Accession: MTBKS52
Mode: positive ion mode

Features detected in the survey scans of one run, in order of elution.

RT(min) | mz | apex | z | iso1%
13.55 | 580.211 | 3.2e1 | - | -
13.55 | 521.224 | 3.0e1 | - | -
13.55 | 1121.378 | 2.7e1 | - | -
13.55 | 579.189 | 2.7e1 | - | -
13.56 | 291.608 | 4.3e1 | - | -
13.56 | 1020.460 | 4.0e1 | - | -
13.56 | 531.261 | 3.5e1 | - | -
13.56 | 693.200 | 2.7e1 | - | -
13.56 | 949.544 | 2.7e1 | - | -
13.56 | 541.334 | 2.7e1 | - | -
13.56 | 1335.741 | 2.1e1 | - | -
13.56 | 991.545 | 7.2e1 | - | -
13.56 | 1009.504 | 2.8e1 | 1 | 61
13.56 | 1123.373 | 2.6e1 | - | -
13.56 | 141.983 | 2.5e1 | - | -
13.56 | 701.466 | 2.2e1 | - | -
13.56 | 1049.434 | 2.2e1 | - | -
13.57 | 578.191 | 6.4e1 | - | -
13.57 | 781.312 | 3.3e1 | - | -
13.57 | 1013.511 | 2.1e1 | - | -
13.58 | 895.485 | 4.9e1 | - | -
13.58 | 633.408 | 4.5e1 | - | -
13.58 | 745.404 | 3.2e1 | - | -
13.58 | 617.416 | 2.8e1 | - | -
13.58 | 705.342 | 2.8e1 | - | -
13.58 | 768.487 | 2.3e1 | - | -
13.59 | 304.974 | 7.5e1 | - | -
13.59 | 271.092 | 6.2e1 | - | -
13.60 | 338.276 | 2.7e1 | - | -
13.60 | 541.344 | 2.5e1 | - | -
13.60 | 599.419 | 2.2e1 | - | -
13.60 | 540.683 | 2.1e1 | - | -
13.61 | 713.203 | 4.3e1 | - | -
13.61 | 639.122 | 3.6e1 | - | -
13.61 | 709.198 | 3.1e1 | - | -
13.61 | 291.109 | 2.8e1 | - | -
13.61 | 113.016 | 2.2e1 | - | -
13.63 | 528.327 | 3.1e1 | - | -
13.63 | 531.272 | 3.0e1 | - | -
13.63 | 580.222 | 2.7e1 | - | -
